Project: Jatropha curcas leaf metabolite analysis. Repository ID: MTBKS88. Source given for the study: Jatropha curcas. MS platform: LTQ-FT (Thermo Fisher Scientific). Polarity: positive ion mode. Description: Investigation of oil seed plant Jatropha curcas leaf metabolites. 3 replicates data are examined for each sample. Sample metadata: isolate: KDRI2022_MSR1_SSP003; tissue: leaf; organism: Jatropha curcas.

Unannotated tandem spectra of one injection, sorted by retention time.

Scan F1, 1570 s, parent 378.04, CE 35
  309.97, 100

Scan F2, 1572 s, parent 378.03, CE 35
  309.96, 100

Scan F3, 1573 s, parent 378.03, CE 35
  309.94, 100

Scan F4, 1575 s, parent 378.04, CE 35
  309.95, 100

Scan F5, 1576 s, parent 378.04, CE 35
  309.94, 100

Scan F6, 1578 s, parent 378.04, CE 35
  309.96, 100

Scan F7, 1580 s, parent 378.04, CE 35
  309.99, 100

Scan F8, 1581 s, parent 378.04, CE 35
  309.96, 100

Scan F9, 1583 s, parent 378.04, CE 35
  309.96, 100

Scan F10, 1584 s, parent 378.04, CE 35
  309.94, 100

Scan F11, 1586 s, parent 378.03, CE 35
  309.98, 100

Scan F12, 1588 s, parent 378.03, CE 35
  309.99, 100
